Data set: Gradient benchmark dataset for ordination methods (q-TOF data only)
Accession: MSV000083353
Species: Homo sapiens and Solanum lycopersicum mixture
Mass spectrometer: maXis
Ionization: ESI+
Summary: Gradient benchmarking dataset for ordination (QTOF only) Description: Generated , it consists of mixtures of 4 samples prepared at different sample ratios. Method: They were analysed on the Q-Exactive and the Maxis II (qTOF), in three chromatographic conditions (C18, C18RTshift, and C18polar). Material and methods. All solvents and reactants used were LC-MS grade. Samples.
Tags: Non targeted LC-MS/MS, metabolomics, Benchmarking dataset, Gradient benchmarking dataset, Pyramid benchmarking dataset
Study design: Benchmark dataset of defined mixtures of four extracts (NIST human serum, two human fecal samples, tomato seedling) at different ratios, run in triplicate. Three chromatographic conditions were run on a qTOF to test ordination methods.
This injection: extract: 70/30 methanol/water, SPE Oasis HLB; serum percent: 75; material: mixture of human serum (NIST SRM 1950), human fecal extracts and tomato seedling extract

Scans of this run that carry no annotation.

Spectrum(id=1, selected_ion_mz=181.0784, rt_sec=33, data={91.054: 6, 107.050: 6, 108.054: 18, 110.070: 45, 113.034: 13, 119.049: 22, 122.056: 26, 123.041: 24, 124.050: 27, 130.981: 7, 134.098: 7, 135.064: 14, 136.077: 7, 137.076: 9, 138.064: 100, 139.062: 7, 154.060: 7, 163.062: 31})

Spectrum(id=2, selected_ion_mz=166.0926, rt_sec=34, data={91.034: 3, 91.054: 9, 103.053: 100, 104.057: 12, 120.080: 60, 121.083: 11})

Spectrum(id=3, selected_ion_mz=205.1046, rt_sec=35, data={91.054: 8, 115.053: 25, 116.057: 7, 117.058: 17, 118.064: 100, 119.069: 12, 130.064: 18, 131.068: 6, 132.080: 22, 133.083: 6, 142.064: 28, 143.072: 58, 144.080: 42, 145.084: 6, 146.059: 58, 159.090: 10, 170.060: 27, 188.071: 8})

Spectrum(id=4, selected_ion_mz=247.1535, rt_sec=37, data={115.053: 5, 117.069: 4, 118.065: 44, 119.068: 7, 142.065: 9, 143.072: 17, 144.080: 33, 145.083: 3, 146.060: 100, 147.062: 13, 160.073: 4, 170.060: 18, 188.071: 31, 189.074: 4})

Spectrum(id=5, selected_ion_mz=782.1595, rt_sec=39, data={144.080: 100, 145.086: 9, 161.107: 12, 622.029: 18, 623.027: 4})

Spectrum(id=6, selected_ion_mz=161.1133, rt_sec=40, data={91.051: 11, 102.038: 4, 103.054: 7, 115.055: 31, 116.061: 9, 117.057: 34, 118.061: 6, 127.054: 10, 128.055: 6, 142.067: 6, 143.072: 55, 144.080: 100, 145.081: 16, 155.058: 16, 156.069: 4})

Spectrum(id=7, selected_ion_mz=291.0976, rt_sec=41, data={79.053: 6, 114.096: 6, 119.049: 14, 121.029: 5, 123.042: 57, 124.046: 10, 139.008: 9, 139.038: 100, 147.044: 35, 151.040: 11, 161.056: 31, 162.064: 11, 165.062: 8, 179.069: 9, 195.091: 10, 202.108: 6, 207.064: 12, 254.114: 6})

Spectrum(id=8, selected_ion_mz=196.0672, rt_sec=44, data={80.047: 5, 96.035: 3, 107.048: 19, 108.028: 6, 108.044: 35, 110.068: 28, 111.075: 4, 123.041: 9, 124.047: 4, 135.044: 20, 136.040: 32, 138.066: 100, 154.051: 5, 154.072: 9, 160.913: 3, 163.011: 3, 178.048: 15})

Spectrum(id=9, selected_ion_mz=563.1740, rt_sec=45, data={107.048: 49, 119.048: 28, 123.043: 24, 139.038: 52, 145.066: 17, 147.044: 100, 151.038: 18, 167.034: 34, 189.055: 23, 227.069: 17, 231.066: 26, 243.066: 17, 245.082: 15, 255.066: 42, 273.077: 30, 275.055: 29, 287.057: 60, 291.085: 18})

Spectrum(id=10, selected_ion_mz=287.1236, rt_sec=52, data={91.055: 4, 105.033: 23, 119.047: 6, 122.098: 5, 124.115: 6, 135.067: 3, 150.091: 6, 168.102: 100, 172.088: 12, 200.083: 3, 216.073: 5, 243.087: 6, 244.094: 4, 272.129: 7})

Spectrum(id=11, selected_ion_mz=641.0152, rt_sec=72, data={123.047: 7, 150.092: 8, 219.151: 22, 222.118: 32, 223.119: 6, 291.175: 6, 293.185: 25, 339.220: 5, 455.988: 10, 517.998: 15, 538.015: 5, 562.013: 6, 582.014: 15, 601.960: 10, 602.025: 100, 603.033: 18, 637.965: 5, 639.332: 17})

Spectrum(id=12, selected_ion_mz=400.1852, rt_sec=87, data={115.957: 28, 133.969: 36, 151.979: 16, 158.116: 9, 212.918: 6, 221.108: 100, 222.112: 14, 247.121: 18, 247.932: 14, 271.937: 6, 309.954: 9, 331.955: 14, 333.946: 7, 339.221: 10, 353.953: 8, 373.969: 11, 393.970: 14, 395.972: 11})

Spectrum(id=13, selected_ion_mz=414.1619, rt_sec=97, data={172.096: 7, 221.107: 100, 222.113: 18, 247.121: 13, 248.126: 6, 269.076: 6, 366.184: 9})

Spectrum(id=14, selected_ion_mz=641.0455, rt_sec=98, data={113.108: 4, 286.984: 4, 339.163: 4, 455.986: 9, 475.996: 6, 518.006: 11, 538.005: 10, 540.002: 11, 562.003: 4, 582.015: 10, 602.020: 100, 603.021: 13, 605.740: 4, 637.987: 9})

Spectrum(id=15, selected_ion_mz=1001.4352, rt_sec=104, data={101.069: 9, 102.056: 7, 119.046: 5, 120.065: 14, 133.058: 5, 136.041: 6, 136.075: 100, 137.078: 6, 181.096: 9, 216.096: 7, 223.113: 7, 226.122: 12, 227.066: 10, 244.090: 11, 299.148: 6, 622.034: 6, 997.978: 8, 998.175: 7})

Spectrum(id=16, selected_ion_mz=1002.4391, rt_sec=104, data={101.071: 5, 119.048: 7, 120.063: 19, 133.060: 19, 136.075: 100, 157.061: 5, 182.107: 6, 219.138: 5, 223.110: 15, 226.118: 7, 244.090: 8, 292.131: 7, 559.525: 5, 622.028: 9, 942.325: 5, 988.991: 5, 989.201: 5, 996.162: 5})

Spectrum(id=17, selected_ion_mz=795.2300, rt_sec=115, data={110.071: 43, 213.081: 9, 263.139: 100, 264.143: 15, 304.144: 6, 310.142: 22, 311.135: 17, 350.138: 11, 372.162: 8, 382.182: 8, 401.199: 9, 443.206: 7, 464.218: 11, 492.218: 9, 527.744: 8, 552.264: 7, 711.922: 7, 729.939: 20})

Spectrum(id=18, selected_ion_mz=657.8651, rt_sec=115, data={110.070: 39, 127.092: 10, 129.103: 13, 155.083: 34, 157.093: 9, 213.088: 27, 225.103: 9, 225.161: 10, 263.141: 100, 264.139: 18, 310.139: 19, 367.163: 9, 372.164: 10, 381.221: 10, 464.210: 16, 466.227: 9, 492.218: 15, 602.022: 13})

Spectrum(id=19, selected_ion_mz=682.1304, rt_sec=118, data={110.072: 45, 127.088: 28, 155.079: 92, 156.084: 11, 213.087: 26, 226.149: 10, 254.149: 31, 263.140: 100, 264.139: 16, 310.142: 35, 350.142: 13, 367.169: 15, 400.204: 10, 418.206: 10, 421.179: 10, 464.212: 18, 492.210: 10, 655.282: 13})

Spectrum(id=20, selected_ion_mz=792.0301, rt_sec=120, data={110.070: 51, 155.083: 8, 213.091: 8, 263.139: 100, 264.142: 18, 283.144: 11, 310.142: 18, 311.141: 15, 350.141: 8, 382.182: 8, 421.179: 9, 443.204: 8, 464.213: 14, 492.220: 9, 527.748: 8, 577.272: 11, 655.290: 11, 705.337: 8})

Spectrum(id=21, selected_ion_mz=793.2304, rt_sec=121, data={110.070: 48, 155.080: 11, 263.140: 100, 264.143: 19, 283.139: 9, 310.139: 19, 311.136: 11, 350.144: 10, 382.179: 8, 421.183: 8, 443.203: 8, 464.213: 12, 492.219: 8, 527.739: 12, 528.245: 9, 577.275: 11, 577.781: 8, 655.290: 9})

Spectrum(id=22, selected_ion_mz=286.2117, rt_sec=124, data={85.028: 100, 86.033: 5, 144.102: 15, 227.129: 10, 263.900: 9})

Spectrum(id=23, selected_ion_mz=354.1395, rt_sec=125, data={209.030: 5, 210.037: 100, 211.038: 14, 212.033: 7, 221.108: 58, 222.112: 6, 247.123: 10, 253.079: 83, 254.083: 13, 255.076: 4, 279.097: 20, 280.098: 4})

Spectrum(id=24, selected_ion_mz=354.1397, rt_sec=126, data={209.029: 6, 210.037: 100, 211.039: 16, 212.035: 5, 221.108: 50, 222.110: 9, 247.124: 12, 253.080: 74, 254.083: 14, 279.096: 21, 280.096: 4})

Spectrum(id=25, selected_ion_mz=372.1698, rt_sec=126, data={100.975: 4, 133.075: 5, 148.050: 60, 148.086: 12, 176.081: 100, 177.087: 13, 245.937: 4, 270.968: 4, 311.948: 3, 313.944: 4})

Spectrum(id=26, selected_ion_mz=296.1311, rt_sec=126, data={202.109: 4, 209.032: 14, 210.037: 100, 211.036: 14, 212.038: 5, 221.107: 21, 222.107: 3, 227.065: 5, 247.123: 5, 253.079: 39, 254.081: 4, 272.917: 4, 279.096: 5, 280.099: 4})

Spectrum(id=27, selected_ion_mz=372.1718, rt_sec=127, data={148.050: 60, 148.086: 12, 149.055: 5, 176.082: 100, 177.083: 9})

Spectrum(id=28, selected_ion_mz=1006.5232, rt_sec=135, data={86.094: 13, 110.071: 15, 155.080: 15, 263.139: 100, 264.144: 15, 310.144: 17, 367.234: 51, 382.192: 16, 395.232: 38, 400.195: 24, 409.211: 16, 446.203: 12, 464.221: 24, 549.313: 19, 563.282: 23, 732.337: 13, 808.882: 16, 809.389: 22})

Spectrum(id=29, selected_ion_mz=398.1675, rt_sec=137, data={172.097: 5, 210.038: 19, 211.040: 3, 221.107: 35, 222.110: 6, 247.123: 9, 253.080: 100, 254.082: 14, 255.077: 5, 279.094: 29, 280.101: 5})

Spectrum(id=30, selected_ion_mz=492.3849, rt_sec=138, data={128.070: 17, 474.357: 100, 475.360: 37, 476.365: 5})

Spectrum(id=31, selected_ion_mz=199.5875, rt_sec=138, data={111.087: 11, 113.078: 9, 113.106: 63, 139.054: 90, 140.044: 10, 140.061: 13, 159.027: 17, 164.051: 11, 172.072: 11, 177.059: 30, 178.067: 25, 180.086: 10, 182.019: 11, 183.026: 100, 184.031: 45, 187.024: 14, 188.024: 11, 196.075: 24})

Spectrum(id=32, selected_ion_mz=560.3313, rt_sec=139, data={89.058: 34, 123.117: 37, 133.086: 100, 147.044: 66, 168.111: 41, 177.112: 48, 178.115: 75, 221.142: 41, 229.050: 44, 309.197: 37, 315.033: 36, 331.152: 50, 469.291: 38, 519.178: 33})

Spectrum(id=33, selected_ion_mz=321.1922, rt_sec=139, data={108.080: 89, 126.089: 21, 134.095: 6, 136.075: 81, 137.078: 4, 150.091: 100, 151.095: 7, 168.101: 44, 177.108: 5, 178.087: 30, 179.090: 6, 196.097: 26, 202.110: 4, 229.048: 4, 233.167: 9, 234.119: 5, 234.166: 5, 261.162: 6})

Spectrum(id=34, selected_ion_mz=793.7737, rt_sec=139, data={141.105: 9, 169.138: 15, 183.150: 45, 185.094: 17, 211.147: 26, 213.087: 100, 214.092: 11, 228.172: 9, 230.116: 9, 231.066: 9, 284.125: 53, 339.204: 39, 425.134: 9, 443.145: 15, 514.175: 35, 729.915: 10, 763.924: 12, 764.430: 15})

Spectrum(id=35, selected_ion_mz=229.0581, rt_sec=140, data={103.052: 7, 127.052: 5, 128.062: 37, 129.068: 19, 130.072: 4, 131.049: 13, 139.054: 17, 145.064: 5, 155.057: 12, 157.065: 100, 158.068: 15, 168.056: 6, 173.059: 5, 184.052: 20, 185.060: 34, 186.063: 4, 195.055: 5, 200.051: 4})

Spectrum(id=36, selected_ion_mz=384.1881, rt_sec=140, data={158.120: 7, 210.038: 19, 221.107: 42, 222.108: 6, 247.124: 13, 253.080: 100, 254.083: 15, 255.075: 7, 279.095: 32, 280.100: 8})

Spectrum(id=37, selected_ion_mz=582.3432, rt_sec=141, data={89.061: 25, 133.088: 100, 161.135: 22, 177.115: 67, 221.135: 24, 255.203: 24, 256.212: 24, 277.098: 25, 278.054: 21, 331.184: 33, 349.067: 26, 479.252: 24, 523.262: 24, 561.405: 23, 567.305: 25, 569.295: 25, 579.413: 45, 580.416: 41})

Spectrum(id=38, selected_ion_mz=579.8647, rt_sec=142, data={114.091: 18, 131.085: 11, 133.088: 30, 145.048: 8, 147.044: 12, 161.132: 23, 207.060: 10, 255.211: 100, 256.212: 25, 273.213: 14, 305.156: 10, 327.083: 10, 339.232: 12, 435.275: 14, 560.395: 62, 561.398: 22, 577.402: 14, 578.312: 20})

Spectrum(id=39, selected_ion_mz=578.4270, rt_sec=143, data={89.056: 22, 133.086: 23, 147.114: 27, 161.134: 47, 177.114: 26, 181.051: 20, 197.078: 28, 215.177: 26, 226.089: 22, 255.212: 100, 330.068: 23, 351.179: 21, 358.940: 20, 393.099: 21, 412.705: 20, 560.396: 99, 561.398: 30, 576.380: 26})

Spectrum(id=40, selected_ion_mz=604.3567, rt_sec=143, data={89.061: 20, 133.085: 100, 134.088: 15, 166.088: 14, 177.115: 69, 178.107: 15, 188.099: 15, 200.098: 15, 221.141: 14, 239.151: 13, 284.182: 14, 339.223: 38, 347.168: 17, 435.207: 13, 523.276: 19, 525.299: 13, 601.329: 31, 601.836: 28})

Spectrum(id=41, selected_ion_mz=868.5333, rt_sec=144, data={866.489: 100})

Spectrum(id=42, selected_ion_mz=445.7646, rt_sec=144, data={98.096: 10, 398.341: 100, 399.343: 26, 400.352: 7})

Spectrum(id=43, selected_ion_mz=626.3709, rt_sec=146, data={133.086: 5, 477.994: 3, 478.990: 4, 540.002: 3, 541.013: 13, 542.010: 4, 559.018: 3, 622.030: 4, 623.032: 100, 624.034: 34})

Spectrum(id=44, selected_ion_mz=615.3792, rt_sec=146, data={89.057: 27, 131.067: 8, 133.085: 100, 144.079: 9, 177.111: 61, 199.090: 7, 205.048: 8, 221.135: 22, 283.176: 18, 287.138: 9, 301.138: 8, 356.072: 6, 393.207: 12, 507.274: 8, 567.297: 9, 569.321: 12, 595.341: 9, 613.353: 6})

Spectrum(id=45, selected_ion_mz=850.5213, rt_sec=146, data={850.493: 100})

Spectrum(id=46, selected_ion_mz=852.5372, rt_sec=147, data={850.493: 100})

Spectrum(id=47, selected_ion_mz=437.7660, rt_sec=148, data={98.098: 22, 133.084: 31, 145.017: 15, 152.061: 16, 163.028: 25, 181.035: 22, 207.055: 83, 218.100: 23, 221.137: 20, 233.069: 18, 251.081: 100, 252.086: 15, 277.096: 90, 295.048: 14, 321.128: 14, 339.215: 15, 365.147: 15, 398.342: 48})

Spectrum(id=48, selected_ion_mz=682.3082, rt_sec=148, data={147.043: 9, 175.037: 4, 177.054: 4, 179.070: 11, 207.065: 29, 208.070: 4, 221.081: 100, 222.085: 11, 623.212: 6})

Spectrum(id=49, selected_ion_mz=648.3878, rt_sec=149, data={87.042: 5, 89.059: 24, 95.048: 5, 102.066: 7, 113.062: 9, 115.073: 9, 117.092: 7, 133.086: 100, 134.086: 5, 146.059: 6, 164.101: 7, 177.110: 63, 179.118: 6, 199.120: 5, 227.020: 6, 479.254: 6, 519.934: 7, 523.274: 5})

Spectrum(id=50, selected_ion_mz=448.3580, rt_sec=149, data={89.058: 6, 128.069: 8, 133.085: 16, 134.085: 4, 161.130: 5, 177.111: 19, 221.144: 6, 243.119: 5, 251.080: 8, 255.212: 7, 277.094: 7, 325.156: 4, 349.189: 4, 375.200: 4, 430.281: 4, 430.331: 100, 431.337: 32, 432.335: 4})

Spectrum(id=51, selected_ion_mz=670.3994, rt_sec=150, data={89.057: 16, 133.085: 84, 134.086: 11, 144.076: 26, 175.098: 11, 177.112: 100, 188.101: 10, 210.111: 11, 221.135: 12, 283.173: 25, 595.320: 13, 602.036: 16, 622.026: 24, 623.041: 11, 667.376: 14, 667.863: 25, 668.372: 24, 668.855: 11})

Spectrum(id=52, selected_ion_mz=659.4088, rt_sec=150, data={89.059: 69, 133.085: 100, 134.090: 11, 144.076: 13, 166.086: 13, 175.095: 9, 177.113: 44, 178.114: 7, 181.046: 7, 199.092: 8, 221.139: 10, 283.174: 15, 319.192: 8, 551.317: 10, 602.019: 20, 613.336: 11, 655.353: 8, 657.321: 8})

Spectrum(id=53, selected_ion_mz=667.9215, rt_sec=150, data={89.054: 13, 117.089: 7, 124.082: 9, 133.084: 100, 134.091: 9, 146.097: 7, 159.106: 7, 175.092: 6, 177.077: 8, 177.109: 49, 221.137: 15, 283.179: 7, 331.177: 6, 365.144: 6, 507.128: 6, 540.003: 9, 622.029: 37, 623.025: 6})

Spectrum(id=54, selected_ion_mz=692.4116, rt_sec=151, data={89.060: 14, 133.085: 65, 137.017: 13, 144.077: 53, 166.090: 25, 177.111: 100, 188.103: 42, 283.176: 21, 398.091: 13, 435.217: 14, 508.210: 16, 523.270: 15, 540.014: 22, 602.020: 58, 622.031: 21, 689.382: 47, 689.865: 30, 690.391: 19})

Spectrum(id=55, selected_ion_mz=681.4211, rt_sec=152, data={89.056: 6, 131.070: 5, 133.085: 54, 144.077: 8, 147.043: 6, 177.113: 33, 179.070: 13, 188.106: 6, 207.065: 21, 221.082: 100, 221.135: 12, 222.086: 8, 265.169: 6, 283.178: 6, 375.200: 5, 399.103: 5, 417.114: 5, 623.207: 7})

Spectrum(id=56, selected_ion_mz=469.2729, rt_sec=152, data={89.060: 18, 102.067: 18, 131.065: 11, 133.086: 100, 139.033: 10, 177.112: 100, 199.089: 10, 207.052: 23, 219.128: 10, 221.137: 26, 251.082: 27, 277.094: 21, 305.153: 15, 347.166: 14, 349.182: 17, 393.208: 25, 419.227: 10, 437.235: 25})

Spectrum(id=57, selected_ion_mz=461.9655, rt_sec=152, data={80.048: 7, 87.045: 9, 89.059: 80, 90.060: 8, 102.069: 21, 115.074: 10, 133.085: 100, 137.058: 12, 159.104: 10, 163.031: 11, 177.115: 58, 203.072: 50, 204.072: 11, 221.138: 7, 233.073: 7, 239.146: 15, 288.157: 59, 289.163: 13})

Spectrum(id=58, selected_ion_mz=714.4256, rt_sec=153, data={133.085: 15, 144.077: 6, 147.041: 4, 166.090: 5, 175.040: 6, 177.111: 9, 179.070: 7, 188.105: 4, 207.065: 29, 221.139: 4, 251.093: 100, 252.096: 18, 283.174: 4, 403.138: 4, 653.223: 4, 711.396: 5, 711.895: 5, 712.293: 7})

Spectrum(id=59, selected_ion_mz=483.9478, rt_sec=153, data={89.058: 24, 133.086: 49, 134.090: 20, 147.039: 18, 177.111: 100, 181.038: 22, 188.103: 23, 189.041: 17, 207.051: 58, 218.098: 24, 233.069: 26, 251.080: 86, 277.096: 82, 321.124: 26, 375.202: 23, 481.270: 18, 481.929: 29, 482.257: 41})

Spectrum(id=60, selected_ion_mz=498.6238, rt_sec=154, data={89.058: 36, 133.085: 92, 144.075: 37, 174.073: 27, 177.111: 100, 196.085: 34, 207.052: 64, 218.101: 34, 221.136: 32, 233.070: 40, 240.115: 26, 251.080: 72, 277.098: 42, 283.174: 29, 321.124: 36, 331.172: 20, 496.602: 95, 496.939: 74})

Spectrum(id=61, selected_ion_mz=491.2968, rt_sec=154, data={89.060: 35, 133.085: 100, 134.090: 19, 144.079: 14, 174.071: 22, 177.112: 96, 188.101: 16, 196.086: 15, 207.059: 15, 221.140: 31, 251.081: 25, 277.099: 19, 283.174: 19, 287.148: 14, 321.123: 14, 349.190: 16, 375.198: 17, 481.260: 18})

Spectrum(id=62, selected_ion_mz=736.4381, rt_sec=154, data={89.054: 22, 133.085: 100, 144.075: 69, 155.097: 18, 166.090: 41, 175.096: 21, 177.111: 95, 178.120: 21, 188.102: 45, 210.118: 20, 221.141: 32, 232.132: 21, 283.175: 36, 430.332: 25, 481.264: 24, 733.401: 51, 733.908: 29, 734.416: 45})

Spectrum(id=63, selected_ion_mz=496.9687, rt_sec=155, data={89.061: 17, 133.084: 100, 138.032: 15, 144.078: 12, 166.090: 16, 174.072: 14, 177.112: 69, 207.055: 41, 221.139: 17, 233.069: 19, 251.080: 45, 277.095: 42, 283.176: 19, 349.180: 12, 391.190: 16, 393.210: 12, 435.218: 18, 481.259: 27})

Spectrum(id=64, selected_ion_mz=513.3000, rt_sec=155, data={89.059: 16, 133.085: 71, 144.077: 29, 147.038: 19, 166.091: 16, 174.073: 17, 177.112: 66, 188.103: 20, 207.055: 15, 218.096: 14, 221.140: 15, 233.068: 19, 240.112: 17, 251.082: 49, 277.096: 39, 321.122: 14, 511.276: 100, 511.612: 75})

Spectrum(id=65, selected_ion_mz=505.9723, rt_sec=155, data={89.059: 35, 133.085: 100, 144.077: 21, 161.064: 9, 166.090: 13, 174.072: 12, 177.112: 74, 196.086: 16, 199.093: 12, 207.054: 9, 221.136: 17, 251.079: 14, 277.100: 9, 283.176: 16, 393.208: 12, 435.215: 12, 437.238: 13, 481.260: 16})

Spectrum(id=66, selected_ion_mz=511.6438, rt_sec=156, data={89.059: 32, 133.084: 99, 144.078: 23, 147.041: 23, 174.075: 23, 177.113: 100, 196.086: 21, 207.053: 22, 218.098: 21, 221.139: 36, 233.068: 16, 240.114: 18, 251.079: 38, 262.124: 20, 277.097: 41, 321.123: 16, 393.206: 16, 481.266: 24})

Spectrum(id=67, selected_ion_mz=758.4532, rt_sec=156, data={89.059: 35, 133.086: 100, 144.079: 9, 166.094: 19, 168.110: 14, 175.099: 14, 177.112: 68, 188.108: 9, 210.112: 11, 221.139: 30, 255.214: 9, 283.176: 12, 309.188: 10, 331.191: 8, 569.315: 9, 755.421: 23, 755.939: 11, 756.414: 16})

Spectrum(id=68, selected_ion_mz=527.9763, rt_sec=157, data={89.060: 16, 133.085: 57, 144.077: 30, 166.090: 25, 177.111: 50, 182.057: 9, 188.104: 21, 196.088: 11, 207.054: 17, 221.139: 18, 233.070: 16, 251.082: 22, 277.096: 21, 303.115: 10, 525.286: 14, 525.954: 100, 526.287: 100})

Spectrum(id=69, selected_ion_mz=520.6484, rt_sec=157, data={89.059: 27, 133.085: 100, 144.076: 16, 152.061: 11, 166.087: 11, 174.072: 14, 177.113: 86, 188.104: 14, 196.085: 15, 199.095: 13, 207.057: 11, 221.137: 30, 251.081: 17, 277.096: 14, 283.175: 18, 287.146: 16, 419.225: 11, 481.264: 12})

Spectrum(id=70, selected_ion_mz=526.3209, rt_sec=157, data={89.060: 17, 133.085: 100, 138.033: 16, 144.078: 36, 147.038: 14, 166.089: 21, 177.112: 62, 188.103: 24, 196.088: 17, 207.054: 14, 221.140: 21, 233.072: 16, 240.113: 10, 251.080: 28, 277.098: 23, 283.174: 12, 481.263: 11})

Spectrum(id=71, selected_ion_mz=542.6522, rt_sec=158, data={89.058: 13, 133.085: 52, 144.076: 20, 160.045: 12, 166.090: 13, 177.112: 32, 182.061: 9, 188.106: 14, 207.054: 12, 210.118: 10, 221.138: 17, 233.070: 10, 251.081: 27, 277.100: 21, 525.286: 9, 540.628: 100, 540.962: 99})

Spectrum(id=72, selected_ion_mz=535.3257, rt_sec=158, data={89.059: 33, 133.085: 100, 144.077: 24, 166.091: 18, 174.074: 11, 177.111: 83, 188.102: 17, 196.087: 11, 199.095: 13, 221.138: 35, 243.122: 11, 251.079: 12, 283.176: 13, 331.172: 13, 347.168: 10, 349.183: 11, 463.252: 11, 525.289: 13})

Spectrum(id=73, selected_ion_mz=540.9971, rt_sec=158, data={89.059: 26, 133.085: 100, 138.032: 14, 144.076: 30, 147.035: 15, 166.089: 27, 174.071: 12, 177.112: 76, 188.104: 21, 207.054: 19, 210.120: 17, 221.138: 24, 232.129: 15, 251.081: 25, 277.095: 16, 283.174: 15, 321.122: 13, 525.289: 14})

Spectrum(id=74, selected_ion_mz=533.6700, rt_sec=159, data={89.059: 30, 102.068: 7, 131.071: 7, 133.085: 100, 144.075: 13, 166.090: 9, 174.074: 10, 177.112: 82, 196.090: 7, 199.095: 8, 221.139: 17, 243.124: 6, 283.176: 16, 302.988: 6, 349.180: 7, 375.197: 7, 437.240: 8, 525.293: 8})
